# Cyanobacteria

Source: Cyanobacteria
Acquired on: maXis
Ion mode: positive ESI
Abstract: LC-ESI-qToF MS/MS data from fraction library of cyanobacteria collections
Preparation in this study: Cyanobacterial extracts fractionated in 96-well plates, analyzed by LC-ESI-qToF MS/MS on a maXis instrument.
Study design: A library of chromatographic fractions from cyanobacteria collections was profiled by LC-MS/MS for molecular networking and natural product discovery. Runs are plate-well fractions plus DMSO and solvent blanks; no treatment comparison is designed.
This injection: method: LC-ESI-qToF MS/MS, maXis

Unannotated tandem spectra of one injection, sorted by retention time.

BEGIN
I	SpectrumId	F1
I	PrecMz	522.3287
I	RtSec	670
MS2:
522.336 = 0.41
520.772 = 0.35
520.584 = 0.48
520.540 = 0.28
520.373 = 0.37
520.325 = 0.30
519.881 = 0.28
509.883 = 0.34
503.311 = 0.34
502.449 = 0.31
502.317 = 0.27
485.790 = 0.27
485.286 = 0.47
476.457 = 0.32
457.007 = 0.28
455.313 = 1.00
451.213 = 0.31
445.440 = 0.26
387.188 = 0.29
386.984 = 0.26
366.405 = 0.31
348.381 = 0.27
337.863 = 0.30
320.880 = 0.74
316.207 = 0.26
312.325 = 0.28
291.127 = 0.35
272.320 = 0.26
270.321 = 0.59
260.236 = 0.29
255.293 = 0.31
253.896 = 0.34
249.913 = 0.26
209.877 = 0.29
173.895 = 0.32
155.073 = 0.33
END

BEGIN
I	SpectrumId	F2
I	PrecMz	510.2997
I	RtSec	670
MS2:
508.583 = 1.00
508.334 = 0.19
508.108 = 0.04
507.792 = 0.04
507.532 = 0.04
507.328 = 0.18
504.455 = 0.05
492.553 = 0.06
490.447 = 0.04
490.323 = 0.04
471.371 = 0.04
471.098 = 0.07
469.329 = 0.07
465.517 = 0.04
442.308 = 0.04
441.306 = 0.06
440.147 = 0.04
401.944 = 0.05
397.236 = 0.05
395.230 = 0.04
379.217 = 0.04
371.167 = 0.05
351.105 = 0.04
331.177 = 0.05
311.721 = 0.06
310.345 = 0.04
305.195 = 0.04
284.332 = 0.04
256.302 = 0.08
256.267 = 0.07
254.290 = 0.08
247.875 = 0.04
225.018 = 0.04
186.085 = 0.04
184.884 = 0.04
172.118 = 0.04
END

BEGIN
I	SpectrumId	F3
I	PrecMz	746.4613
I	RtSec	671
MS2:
744.834 = 0.10
744.513 = 0.54
743.508 = 1.00
729.379 = 0.08
710.454 = 0.07
641.234 = 0.08
614.446 = 0.10
546.809 = 0.07
524.821 = 0.08
494.561 = 0.11
485.395 = 0.07
480.362 = 0.07
474.935 = 0.08
441.318 = 0.07
434.341 = 0.07
430.920 = 0.08
427.179 = 0.10
420.178 = 0.07
417.112 = 0.07
407.892 = 0.08
371.162 = 0.08
366.299 = 0.07
362.924 = 0.08
327.241 = 0.08
321.157 = 0.07
318.004 = 0.09
266.957 = 0.07
259.162 = 0.08
226.950 = 0.10
200.956 = 0.12
182.193 = 0.11
172.120 = 0.07
135.005 = 0.09
131.077 = 0.09
129.988 = 0.08
95.084 = 0.07
END

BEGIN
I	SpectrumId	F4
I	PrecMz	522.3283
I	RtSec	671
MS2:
520.577 = 1.00
520.365 = 0.47
520.332 = 0.85
519.526 = 0.34
519.455 = 0.33
519.365 = 0.68
519.225 = 0.32
519.191 = 0.35
518.606 = 0.46
507.162 = 0.33
504.834 = 0.42
503.302 = 0.48
488.266 = 0.35
485.390 = 0.33
478.530 = 0.33
457.322 = 0.37
456.312 = 0.44
455.315 = 0.99
454.402 = 0.60
450.498 = 0.34
417.387 = 0.32
388.864 = 0.36
386.854 = 0.33
350.344 = 0.34
338.946 = 0.34
338.880 = 0.32
326.341 = 0.68
312.331 = 0.63
298.350 = 0.55
270.315 = 0.72
270.279 = 0.37
264.265 = 0.76
184.887 = 0.55
177.119 = 0.36
END

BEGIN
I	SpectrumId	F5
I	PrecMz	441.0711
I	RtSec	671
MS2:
439.507 = 0.82
439.341 = 0.03
439.288 = 0.03
439.232 = 0.05
438.503 = 1.00
438.238 = 0.05
437.519 = 0.03
436.271 = 0.05
432.906 = 0.03
423.693 = 0.03
415.081 = 0.04
405.370 = 0.03
395.355 = 0.04
394.118 = 0.04
375.246 = 0.04
371.161 = 0.04
365.955 = 0.04
327.971 = 0.06
315.147 = 0.07
311.296 = 0.04
305.143 = 0.03
300.285 = 0.03
281.295 = 0.04
275.114 = 0.04
271.145 = 0.03
269.868 = 0.04
259.116 = 0.05
249.139 = 0.04
214.244 = 0.06
186.228 = 0.05
123.106 = 0.05
END

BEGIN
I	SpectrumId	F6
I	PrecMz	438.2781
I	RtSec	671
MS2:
436.489 = 0.55
436.330 = 0.41
436.275 = 0.66
435.340 = 0.51
435.286 = 0.48
422.399 = 0.62
389.850 = 0.56
378.317 = 0.85
375.207 = 0.48
371.240 = 0.48
371.161 = 1.00
336.116 = 0.78
331.919 = 0.55
322.151 = 0.64
302.984 = 0.51
301.296 = 0.71
285.066 = 0.66
235.148 = 0.64
214.253 = 0.63
207.183 = 0.63
200.109 = 0.52
184.884 = 0.63
169.197 = 0.63
135.001 = 0.59
END

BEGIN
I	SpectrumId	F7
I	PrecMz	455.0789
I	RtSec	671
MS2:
453.517 = 0.05
453.392 = 1.00
453.329 = 0.05
453.255 = 0.06
453.204 = 0.04
452.518 = 0.11
452.308 = 0.04
452.240 = 0.03
451.430 = 0.03
450.342 = 0.03
441.792 = 0.02
436.267 = 0.03
415.454 = 0.03
413.271 = 0.03
412.175 = 0.03
407.312 = 0.03
400.067 = 0.03
352.291 = 0.04
343.181 = 0.03
322.294 = 0.04
307.065 = 0.03
301.151 = 0.03
297.295 = 0.03
292.160 = 0.03
289.089 = 0.03
254.276 = 0.03
252.872 = 0.03
233.981 = 0.03
229.271 = 0.03
218.918 = 0.03
197.077 = 0.03
184.893 = 0.03
158.963 = 0.04
END

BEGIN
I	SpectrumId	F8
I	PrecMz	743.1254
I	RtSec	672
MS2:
741.520 = 1.00
740.649 = 0.58
740.539 = 0.28
739.504 = 0.36
727.444 = 0.25
655.485 = 0.41
631.388 = 0.26
630.389 = 0.26
608.368 = 0.24
533.318 = 0.26
474.937 = 0.37
472.931 = 0.26
469.919 = 0.39
459.259 = 0.25
434.959 = 0.23
433.249 = 0.26
430.905 = 0.23
419.337 = 0.26
397.301 = 0.24
362.928 = 0.47
349.120 = 0.23
320.870 = 0.30
311.928 = 0.25
300.009 = 0.25
277.102 = 0.26
265.961 = 0.38
233.074 = 0.23
230.179 = 0.24
227.962 = 0.26
226.953 = 0.97
221.969 = 0.24
217.104 = 0.64
211.011 = 0.28
165.030 = 0.28
158.966 = 0.30
106.955 = 0.35
END

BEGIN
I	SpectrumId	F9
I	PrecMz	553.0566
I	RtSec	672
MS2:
551.419 = 0.07
551.356 = 0.27
550.854 = 0.04
550.627 = 0.42
534.495 = 0.03
499.281 = 0.12
498.279 = 0.42
497.281 = 1.00
493.553 = 0.08
492.559 = 0.05
483.276 = 0.06
472.260 = 0.03
464.524 = 0.03
459.366 = 0.04
442.220 = 0.06
441.217 = 0.17
386.155 = 0.03
362.226 = 0.04
347.000 = 0.04
326.376 = 0.03
320.899 = 0.04
294.935 = 0.04
288.170 = 0.04
286.032 = 0.04
283.318 = 0.04
265.958 = 0.04
261.251 = 0.04
232.127 = 0.09
226.949 = 0.06
226.261 = 0.04
180.074 = 0.04
175.038 = 0.04
155.065 = 0.03
139.081 = 0.03
122.094 = 0.03
93.059 = 0.04
END

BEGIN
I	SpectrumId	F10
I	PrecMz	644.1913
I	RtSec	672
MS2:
642.648 = 0.30
642.511 = 0.38
641.792 = 0.30
641.525 = 0.42
641.269 = 0.25
640.950 = 0.28
640.410 = 0.51
626.512 = 0.26
611.441 = 0.25
588.900 = 0.29
561.410 = 0.30
536.321 = 0.26
535.339 = 0.33
516.405 = 0.46
510.912 = 0.24
472.344 = 0.57
446.321 = 0.24
438.886 = 0.25
423.202 = 0.29
420.299 = 0.26
417.332 = 0.32
376.191 = 0.26
374.266 = 1.00
255.235 = 0.24
251.155 = 0.25
250.139 = 0.43
235.102 = 0.31
226.949 = 0.27
218.921 = 0.25
215.090 = 0.27
208.090 = 0.26
200.966 = 0.28
181.107 = 0.37
164.109 = 0.30
161.060 = 0.26
152.067 = 0.29
END

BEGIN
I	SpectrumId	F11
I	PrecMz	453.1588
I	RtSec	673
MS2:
451.384 = 0.62
451.249 = 0.55
451.215 = 1.00
451.085 = 0.33
450.417 = 0.35
450.363 = 0.32
450.187 = 0.33
449.071 = 0.32
438.944 = 0.35
436.471 = 0.34
434.382 = 0.37
411.213 = 0.44
407.328 = 0.32
395.391 = 0.47
386.180 = 0.32
382.311 = 0.38
374.217 = 0.41
320.870 = 0.69
316.213 = 0.47
315.156 = 0.66
295.329 = 0.36
256.305 = 0.36
254.149 = 0.35
251.043 = 0.42
243.063 = 0.46
226.950 = 0.32
201.183 = 0.34
198.222 = 0.32
179.156 = 0.55
175.012 = 0.42
168.034 = 0.39
167.104 = 0.50
142.133 = 0.36
134.118 = 0.44
111.120 = 0.44
END

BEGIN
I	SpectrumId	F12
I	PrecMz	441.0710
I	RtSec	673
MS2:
439.507 = 0.59
439.334 = 0.04
439.282 = 0.09
439.243 = 0.10
439.207 = 0.04
439.158 = 0.04
438.504 = 1.00
438.369 = 0.03
438.239 = 0.10
409.355 = 0.03
379.204 = 0.04
376.268 = 0.03
375.246 = 0.04
373.194 = 0.03
371.159 = 0.04
349.998 = 0.03
315.082 = 0.03
308.031 = 0.05
307.962 = 0.04
306.894 = 0.05
300.171 = 0.03
243.290 = 0.03
217.102 = 0.04
215.203 = 0.04
142.095 = 0.04
131.111 = 0.05
END

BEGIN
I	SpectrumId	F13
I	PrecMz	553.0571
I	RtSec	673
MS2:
551.357 = 0.71
550.627 = 0.68
543.893 = 0.08
533.560 = 0.06
518.846 = 0.06
508.546 = 0.10
499.282 = 0.16
498.286 = 0.13
497.278 = 1.00
494.562 = 0.07
493.551 = 0.14
492.543 = 0.20
486.373 = 0.06
481.260 = 0.07
441.210 = 0.21
437.282 = 0.06
432.505 = 0.07
425.234 = 0.09
298.360 = 0.06
296.337 = 0.06
282.320 = 0.06
268.308 = 0.10
254.284 = 0.06
243.119 = 0.08
236.805 = 0.11
236.074 = 0.07
230.112 = 0.07
226.961 = 0.07
210.116 = 0.07
208.975 = 0.06
199.091 = 0.07
168.068 = 0.09
129.987 = 0.06
128.036 = 0.06
127.048 = 0.06
122.099 = 0.09
END

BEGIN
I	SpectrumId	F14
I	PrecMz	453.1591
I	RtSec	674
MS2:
451.405 = 0.42
451.269 = 0.53
451.216 = 1.00
450.495 = 0.36
449.834 = 0.29
449.336 = 0.30
445.711 = 0.31
421.434 = 0.27
414.272 = 0.29
413.330 = 0.29
413.262 = 0.65
403.073 = 0.31
385.236 = 0.30
329.183 = 0.33
320.866 = 0.27
302.350 = 0.37
282.320 = 0.32
252.903 = 0.27
252.871 = 0.35
250.151 = 0.33
198.886 = 0.25
184.891 = 0.27
173.082 = 0.27
153.059 = 0.25
144.075 = 0.40
141.126 = 0.25
112.122 = 0.27
END

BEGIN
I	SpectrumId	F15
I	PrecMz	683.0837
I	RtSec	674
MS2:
681.425 = 0.54
680.443 = 0.79
680.396 = 0.53
680.313 = 0.65
663.445 = 0.63
628.240 = 0.54
613.342 = 0.54
569.098 = 0.53
550.466 = 0.92
537.368 = 0.58
519.358 = 0.77
498.904 = 0.64
472.895 = 0.59
457.843 = 0.77
457.266 = 0.82
380.192 = 0.56
374.274 = 0.54
369.194 = 0.53
362.934 = 0.99
335.197 = 0.54
312.296 = 0.56
311.299 = 0.60
311.119 = 0.68
297.284 = 0.79
280.138 = 0.65
253.185 = 0.85
239.092 = 0.63
237.132 = 0.67
234.120 = 0.59
225.047 = 0.54
222.158 = 0.64
219.103 = 0.56
189.132 = 0.58
165.091 = 0.55
151.076 = 0.72
150.124 = 1.00
END

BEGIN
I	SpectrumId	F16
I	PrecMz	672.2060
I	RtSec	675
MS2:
670.601 = 0.16
670.464 = 0.38
669.964 = 0.56
669.621 = 0.26
669.585 = 0.19
669.463 = 1.00
668.606 = 0.20
653.433 = 0.14
642.416 = 0.15
585.484 = 0.14
557.440 = 0.15
541.861 = 0.14
537.928 = 0.17
524.841 = 0.16
505.007 = 0.14
498.889 = 0.19
498.312 = 0.14
486.379 = 0.22
473.371 = 0.17
472.371 = 0.23
401.935 = 0.34
375.266 = 0.16
374.269 = 0.17
370.311 = 0.13
362.930 = 0.35
311.290 = 0.25
277.191 = 0.13
265.961 = 0.29
226.950 = 0.30
219.118 = 0.14
209.176 = 0.14
184.072 = 0.14
175.080 = 0.14
164.107 = 0.13
136.108 = 0.14
119.058 = 0.16
END

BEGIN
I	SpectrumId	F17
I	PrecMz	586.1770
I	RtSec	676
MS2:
584.445 = 0.52
584.353 = 0.56
583.622 = 0.51
583.404 = 0.58
583.292 = 1.00
582.901 = 0.51
547.034 = 0.51
545.550 = 0.71
540.421 = 0.48
537.584 = 0.49
518.455 = 0.92
511.383 = 0.51
502.216 = 0.48
497.158 = 0.46
469.335 = 0.70
459.334 = 0.48
451.372 = 0.61
448.084 = 0.56
446.884 = 0.57
421.213 = 0.49
421.168 = 0.72
379.912 = 0.53
373.170 = 0.58
371.143 = 0.54
334.308 = 0.57
326.016 = 0.61
295.006 = 0.71
276.111 = 0.56
271.190 = 0.68
268.309 = 0.47
245.077 = 0.51
243.951 = 0.56
226.950 = 0.97
202.152 = 0.52
145.049 = 0.56
100.077 = 0.67
END

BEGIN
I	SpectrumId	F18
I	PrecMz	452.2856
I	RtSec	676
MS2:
452.286 = 0.89
450.488 = 0.55
450.202 = 0.53
449.264 = 0.41
449.164 = 0.52
419.238 = 0.83
413.271 = 0.61
393.200 = 0.65
356.175 = 0.67
339.693 = 0.77
314.961 = 0.61
313.173 = 0.61
309.146 = 0.55
296.324 = 0.55
270.322 = 0.64
254.285 = 1.00
249.188 = 0.71
243.283 = 0.59
242.284 = 0.47
234.995 = 0.53
221.161 = 0.62
162.011 = 0.58
156.073 = 0.62
149.018 = 0.64
140.979 = 0.58
END

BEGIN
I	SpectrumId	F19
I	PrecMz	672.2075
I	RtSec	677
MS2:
670.573 = 0.28
670.364 = 0.28
670.076 = 0.27
669.972 = 1.00
669.620 = 0.65
669.465 = 0.88
669.289 = 0.39
668.631 = 0.41
654.540 = 0.64
584.457 = 0.27
572.468 = 0.27
571.451 = 0.28
570.446 = 0.35
561.443 = 0.44
558.448 = 0.95
529.443 = 0.27
514.429 = 0.29
486.393 = 0.54
473.382 = 0.46
472.374 = 0.47
470.230 = 0.27
444.348 = 0.35
430.328 = 0.61
416.313 = 0.76
374.266 = 0.98
363.271 = 0.30
362.930 = 0.31
362.263 = 0.31
265.970 = 0.58
236.125 = 0.26
226.953 = 0.51
195.091 = 0.26
190.130 = 0.29
158.962 = 0.36
140.032 = 0.25
136.115 = 0.31
END

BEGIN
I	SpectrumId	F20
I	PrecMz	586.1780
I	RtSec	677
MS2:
584.519 = 0.26
584.378 = 0.30
584.336 = 0.45
583.898 = 0.33
583.397 = 0.50
583.359 = 0.45
583.299 = 0.26
566.382 = 0.28
554.870 = 0.31
552.323 = 0.24
543.448 = 0.26
539.464 = 0.37
537.583 = 0.45
527.377 = 0.24
518.453 = 1.00
511.578 = 0.28
498.199 = 0.24
482.803 = 0.28
449.903 = 0.25
397.342 = 0.24
386.177 = 0.32
362.923 = 0.26
355.167 = 0.37
288.170 = 0.29
285.164 = 0.32
263.262 = 0.30
251.056 = 0.35
243.944 = 0.47
242.177 = 0.32
228.109 = 0.28
226.953 = 0.92
213.075 = 0.32
171.064 = 0.33
155.962 = 0.26
137.114 = 0.36
66.884 = 0.36
END

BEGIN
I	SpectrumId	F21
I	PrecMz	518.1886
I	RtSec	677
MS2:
516.535 = 0.51
515.527 = 0.69
515.422 = 0.34
515.335 = 0.33
515.286 = 0.68
502.883 = 0.41
501.451 = 0.39
485.812 = 0.37
485.281 = 0.39
482.304 = 0.40
475.349 = 0.34
473.113 = 0.45
463.256 = 0.39
453.253 = 0.44
441.299 = 0.45
419.097 = 0.36
399.220 = 0.42
381.296 = 0.35
362.927 = 0.60
322.123 = 0.50
280.259 = 0.79
270.312 = 0.64
263.254 = 0.41
262.253 = 1.00
254.064 = 0.44
245.228 = 0.44
243.942 = 0.87
226.953 = 0.54
175.152 = 0.37
173.119 = 0.38
158.966 = 0.53
137.093 = 0.35
121.100 = 0.45
107.974 = 0.49
END

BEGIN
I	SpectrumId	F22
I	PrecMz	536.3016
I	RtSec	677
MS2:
534.379 = 0.55
534.333 = 0.46
533.584 = 1.00
533.366 = 0.87
533.257 = 0.34
521.575 = 0.34
520.585 = 0.39
519.452 = 0.39
518.446 = 0.62
500.450 = 0.37
495.324 = 0.36
471.797 = 0.41
469.322 = 0.42
456.309 = 0.38
438.919 = 0.35
422.801 = 0.34
400.999 = 0.34
368.416 = 0.39
359.297 = 0.35
340.355 = 0.39
296.335 = 0.35
284.299 = 0.63
270.320 = 0.35
265.962 = 0.96
265.229 = 0.35
263.246 = 0.38
263.127 = 0.34
262.255 = 0.63
262.127 = 0.40
256.273 = 0.40
254.284 = 0.43
226.952 = 0.91
201.167 = 0.39
158.966 = 0.36
122.105 = 0.36
109.104 = 0.38
END

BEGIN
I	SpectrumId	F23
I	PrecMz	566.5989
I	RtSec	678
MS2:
564.750 = 0.08
564.609 = 0.16
563.838 = 0.08
563.388 = 0.12
547.492 = 0.13
546.488 = 0.17
534.610 = 0.08
532.858 = 0.08
530.298 = 0.07
528.495 = 0.10
525.442 = 0.09
523.574 = 0.11
522.558 = 0.15
521.480 = 0.08
511.572 = 0.10
495.577 = 0.09
494.368 = 0.07
430.915 = 0.62
430.369 = 0.08
362.929 = 0.99
340.359 = 0.09
312.347 = 0.08
294.940 = 0.29
294.000 = 0.10
284.077 = 0.10
283.336 = 0.08
282.315 = 0.14
268.295 = 0.07
231.201 = 0.07
226.952 = 1.00
195.121 = 0.08
183.170 = 0.13
159.964 = 0.14
158.966 = 0.43
122.098 = 0.23
94.066 = 0.10
END

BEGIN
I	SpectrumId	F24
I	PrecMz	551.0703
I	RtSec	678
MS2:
549.255 = 0.26
549.185 = 0.28
548.849 = 0.31
548.465 = 0.30
538.450 = 0.42
534.395 = 0.36
519.845 = 0.29
508.542 = 0.45
494.568 = 0.27
493.557 = 0.27
492.549 = 1.00
491.540 = 0.30
485.295 = 0.26
483.385 = 0.26
482.273 = 0.42
481.263 = 0.99
469.200 = 0.30
437.255 = 0.27
425.219 = 0.34
415.289 = 0.27
383.164 = 0.39
338.357 = 0.34
298.358 = 0.34
297.234 = 0.34
268.304 = 0.64
254.248 = 0.26
252.275 = 0.35
243.955 = 0.40
226.952 = 0.25
215.093 = 0.46
200.952 = 0.31
188.066 = 0.28
177.124 = 0.28
123.942 = 0.26
108.080 = 0.51
98.032 = 0.42
END

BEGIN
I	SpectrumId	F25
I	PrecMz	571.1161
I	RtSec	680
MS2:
569.312 = 1.00
567.625 = 0.09
567.301 = 0.11
565.392 = 0.13
545.361 = 0.11
536.566 = 0.09
531.539 = 0.12
530.411 = 0.12
507.808 = 0.11
439.858 = 0.10
437.240 = 0.09
433.305 = 0.12
389.847 = 0.13
363.948 = 0.10
354.368 = 0.11
334.185 = 0.09
329.205 = 0.09
320.165 = 0.09
319.193 = 0.13
313.174 = 0.17
309.245 = 0.28
293.127 = 0.10
291.242 = 0.15
284.321 = 0.10
264.267 = 0.09
250.000 = 0.09
237.216 = 0.09
227.959 = 0.09
227.235 = 0.10
223.173 = 0.09
181.155 = 0.11
158.966 = 0.12
134.095 = 0.10
122.097 = 0.09
121.105 = 0.11
120.988 = 0.09
END

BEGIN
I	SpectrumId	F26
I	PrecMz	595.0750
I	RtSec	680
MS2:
593.511 = 0.48
593.432 = 0.22
592.496 = 0.22
575.541 = 0.17
544.519 = 0.15
531.454 = 0.46
530.455 = 1.00
530.283 = 0.21
525.286 = 0.34
524.834 = 0.19
481.238 = 0.17
463.796 = 0.17
456.304 = 0.16
421.218 = 0.17
410.358 = 0.20
388.859 = 0.16
370.220 = 0.15
311.299 = 0.16
294.252 = 0.17
287.265 = 0.29
285.850 = 0.19
284.301 = 0.16
282.314 = 0.16
267.177 = 0.15
256.958 = 0.14
255.232 = 0.17
254.282 = 0.15
243.122 = 0.18
226.951 = 0.40
217.205 = 0.14
186.098 = 0.23
177.106 = 0.16
172.088 = 0.15
169.102 = 0.20
164.920 = 0.16
107.968 = 0.16
END

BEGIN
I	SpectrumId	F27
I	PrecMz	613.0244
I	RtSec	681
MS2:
611.413 = 0.69
611.364 = 1.00
611.325 = 0.44
610.419 = 0.42
609.365 = 0.76
579.362 = 0.46
576.367 = 0.54
572.570 = 0.46
569.488 = 0.43
566.386 = 0.43
531.446 = 0.46
505.358 = 0.47
504.423 = 0.55
503.401 = 0.41
475.306 = 0.42
474.369 = 0.50
444.864 = 0.43
443.895 = 0.42
434.320 = 0.44
410.846 = 0.53
405.050 = 0.45
402.303 = 0.48
374.298 = 0.48
350.799 = 0.47
304.262 = 0.52
282.311 = 0.43
280.258 = 0.45
275.085 = 0.42
274.151 = 0.42
271.227 = 0.54
264.203 = 0.41
251.147 = 0.43
234.191 = 0.42
219.098 = 0.45
135.003 = 0.52
102.060 = 0.48
END

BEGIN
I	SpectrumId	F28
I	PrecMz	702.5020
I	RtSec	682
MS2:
700.735 = 0.10
700.462 = 0.15
699.374 = 0.19
698.981 = 0.11
698.516 = 0.12
697.010 = 0.10
635.465 = 0.09
591.399 = 0.08
567.888 = 0.10
498.894 = 0.14
495.868 = 0.08
474.277 = 0.10
447.925 = 0.09
434.294 = 0.09
431.910 = 0.17
431.003 = 0.10
430.915 = 1.00
417.322 = 0.09
401.943 = 0.09
377.307 = 0.09
375.319 = 0.08
362.923 = 0.37
352.829 = 0.10
327.956 = 0.08
322.183 = 0.11
294.870 = 0.09
294.327 = 0.11
272.697 = 0.11
261.956 = 0.10
260.165 = 0.11
226.951 = 0.68
218.912 = 0.09
164.909 = 0.10
158.964 = 0.35
123.937 = 0.09
123.121 = 0.12
END

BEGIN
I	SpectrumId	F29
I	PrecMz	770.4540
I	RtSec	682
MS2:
767.557 = 0.09
767.510 = 0.18
752.552 = 0.09
707.447 = 0.09
702.859 = 0.17
701.410 = 0.09
679.120 = 0.09
677.855 = 0.09
635.590 = 0.08
634.874 = 0.21
566.884 = 0.19
561.532 = 0.10
537.906 = 0.09
507.319 = 0.10
503.257 = 0.10
498.899 = 0.17
498.842 = 0.10
495.580 = 0.09
494.576 = 0.18
458.274 = 0.09
431.958 = 0.11
430.909 = 0.22
403.281 = 0.09
364.939 = 0.09
362.925 = 0.13
336.919 = 0.10
330.195 = 0.09
325.219 = 0.08
318.251 = 0.09
265.962 = 0.18
243.948 = 0.12
243.026 = 0.08
226.952 = 1.00
189.915 = 0.09
168.021 = 0.09
158.966 = 0.18
END

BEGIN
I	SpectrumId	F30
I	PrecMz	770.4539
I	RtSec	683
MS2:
768.637 = 0.12
768.000 = 0.10
767.826 = 0.12
767.522 = 0.16
767.344 = 0.09
766.539 = 0.12
759.853 = 0.09
704.867 = 0.13
702.874 = 0.18
701.394 = 0.13
700.625 = 0.08
687.497 = 0.09
675.392 = 0.08
634.873 = 0.27
566.887 = 0.28
562.924 = 0.08
537.901 = 0.08
498.895 = 0.12
489.384 = 0.08
470.368 = 0.11
430.917 = 0.23
406.955 = 0.09
397.840 = 0.09
389.320 = 0.12
375.227 = 0.09
362.927 = 0.13
321.223 = 0.09
314.153 = 0.10
301.735 = 0.08
279.091 = 0.11
259.148 = 0.10
243.936 = 0.08
231.079 = 0.08
226.954 = 1.00
163.145 = 0.09
158.965 = 0.22
END

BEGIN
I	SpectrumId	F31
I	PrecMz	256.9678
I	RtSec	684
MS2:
255.159 = 0.83
254.266 = 0.88
239.154 = 1.00
201.186 = 0.91
196.935 = 0.72
190.091 = 0.74
189.088 = 0.78
74.928 = 0.64
END

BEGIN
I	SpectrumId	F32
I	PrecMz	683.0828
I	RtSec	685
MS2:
681.489 = 0.48
681.407 = 1.00
680.693 = 0.47
680.612 = 0.44
680.496 = 0.90
680.442 = 0.63
679.462 = 0.44
661.693 = 0.46
615.323 = 0.48
566.883 = 0.44
551.493 = 0.44
546.844 = 0.44
515.230 = 0.48
511.411 = 0.53
495.585 = 0.49
430.908 = 0.45
424.319 = 0.45
359.292 = 0.44
331.179 = 0.49
319.147 = 0.52
316.326 = 0.56
315.152 = 0.53
314.224 = 0.45
311.295 = 0.51
310.243 = 0.55
304.114 = 0.54
296.301 = 0.44
294.939 = 0.46
278.087 = 0.52
265.965 = 0.53
259.917 = 0.45
250.989 = 0.48
214.156 = 0.53
200.957 = 0.56
136.112 = 0.45
120.991 = 0.56
END

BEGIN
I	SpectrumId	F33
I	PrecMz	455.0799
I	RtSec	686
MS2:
453.521 = 0.61
453.376 = 0.06
453.258 = 0.05
453.217 = 0.05
453.178 = 0.05
452.519 = 1.00
442.324 = 0.05
421.786 = 0.07
417.318 = 0.05
413.263 = 0.04
412.938 = 0.07
389.171 = 0.05
388.233 = 0.06
387.241 = 0.06
385.211 = 0.06
365.255 = 0.07
352.276 = 0.05
326.945 = 0.06
320.948 = 0.05
320.870 = 0.06
289.089 = 0.05
261.132 = 0.05
258.271 = 0.06
240.269 = 0.06
228.265 = 0.11
213.010 = 0.05
203.993 = 0.09
END

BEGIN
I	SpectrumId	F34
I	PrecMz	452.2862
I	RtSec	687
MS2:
450.360 = 1.00
450.291 = 0.73
450.194 = 0.34
449.733 = 0.39
449.363 = 0.90
449.270 = 0.33
449.200 = 0.30
448.072 = 0.35
435.361 = 0.38
421.373 = 0.34
381.305 = 0.70
371.178 = 0.43
333.149 = 0.41
315.187 = 0.33
293.317 = 0.43
252.875 = 0.45
249.091 = 0.49
243.289 = 0.42
242.288 = 0.45
228.272 = 0.99
156.175 = 0.38
149.031 = 0.46
END

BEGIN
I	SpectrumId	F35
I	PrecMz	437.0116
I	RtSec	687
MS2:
435.446 = 0.38
435.286 = 0.80
435.214 = 0.45
434.390 = 0.46
434.280 = 0.87
418.330 = 0.46
404.285 = 0.39
375.273 = 0.68
371.159 = 0.40
369.087 = 0.40
320.863 = 0.43
271.147 = 0.39
252.878 = 1.00
184.886 = 0.50
167.032 = 0.43
155.063 = 0.77
150.026 = 0.50
135.006 = 0.51
133.979 = 0.46
END

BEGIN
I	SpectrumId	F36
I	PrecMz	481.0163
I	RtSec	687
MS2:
479.256 = 0.15
479.225 = 0.07
478.310 = 0.19
478.231 = 0.09
478.169 = 0.11
447.365 = 0.16
442.369 = 0.11
442.298 = 0.09
441.449 = 0.10
441.297 = 1.00
413.267 = 0.10
407.239 = 0.12
393.201 = 0.14
359.190 = 0.14
355.252 = 0.10
312.093 = 0.11
301.911 = 0.10
283.174 = 0.12
268.294 = 0.12
256.263 = 0.13
243.948 = 0.10
155.050 = 0.11
END

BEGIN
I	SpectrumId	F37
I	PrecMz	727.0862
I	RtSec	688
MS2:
725.391 = 0.57
722.994 = 0.28
706.802 = 0.34
699.408 = 0.28
686.443 = 0.47
685.433 = 1.00
680.542 = 0.26
679.526 = 0.40
661.805 = 0.28
657.556 = 0.34
656.557 = 0.51
626.681 = 0.26
611.424 = 0.27
606.704 = 0.35
592.493 = 0.31
590.886 = 0.30
462.420 = 0.27
421.904 = 0.39
419.292 = 0.35
393.272 = 0.28
391.254 = 0.50
362.906 = 0.30
362.305 = 0.28
351.283 = 0.31
311.236 = 0.25
305.167 = 0.28
265.964 = 0.43
253.144 = 0.33
253.074 = 0.29
252.873 = 0.31
251.143 = 0.35
247.990 = 0.36
236.101 = 0.27
226.955 = 0.68
197.980 = 0.25
182.085 = 0.30
END

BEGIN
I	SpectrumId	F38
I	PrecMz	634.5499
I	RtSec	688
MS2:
632.520 = 0.49
632.423 = 0.10
632.103 = 0.15
631.106 = 0.10
613.601 = 0.10
596.443 = 0.09
569.310 = 0.26
563.500 = 0.12
521.308 = 0.14
507.162 = 0.11
498.897 = 0.35
460.333 = 0.09
440.333 = 0.09
433.374 = 0.10
432.902 = 0.10
430.912 = 0.60
430.842 = 0.10
418.328 = 0.10
410.189 = 0.18
409.183 = 0.14
401.951 = 0.09
378.154 = 0.10
364.924 = 0.09
362.980 = 0.10
362.923 = 0.35
294.956 = 0.12
280.268 = 0.11
278.173 = 0.11
265.963 = 0.12
234.166 = 0.10
227.963 = 0.10
226.954 = 1.00
217.079 = 0.10
215.121 = 0.09
207.104 = 0.09
158.966 = 0.37
END

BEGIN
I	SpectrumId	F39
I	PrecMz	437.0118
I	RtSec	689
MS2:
435.371 = 0.25
435.266 = 0.22
435.221 = 0.29
435.115 = 0.22
434.352 = 0.27
434.284 = 1.00
434.204 = 0.24
423.340 = 0.31
411.088 = 0.23
394.429 = 0.22
394.196 = 0.24
391.218 = 0.36
374.267 = 0.24
371.158 = 0.27
369.232 = 0.26
358.157 = 0.24
354.138 = 0.29
329.186 = 0.32
292.149 = 0.28
252.871 = 0.25
197.141 = 0.25
184.889 = 0.27
172.979 = 0.22
END

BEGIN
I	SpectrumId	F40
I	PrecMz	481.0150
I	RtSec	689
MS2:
479.440 = 0.17
479.228 = 0.17
479.161 = 0.26
478.743 = 0.24
478.529 = 0.18
478.486 = 0.17
478.314 = 0.15
475.969 = 0.15
465.526 = 0.16
463.434 = 0.17
462.501 = 0.18
449.245 = 0.13
448.270 = 0.22
443.303 = 0.20
442.296 = 0.38
441.297 = 1.00
436.486 = 0.21
423.221 = 0.19
413.282 = 0.19
357.427 = 0.17
349.175 = 0.26
337.145 = 0.17
327.225 = 0.20
327.196 = 0.26
291.245 = 0.18
286.321 = 0.18
278.092 = 0.19
266.312 = 0.18
254.240 = 0.17
242.281 = 0.19
232.142 = 0.26
226.956 = 0.18
209.038 = 0.21
172.036 = 0.21
158.960 = 0.19
END
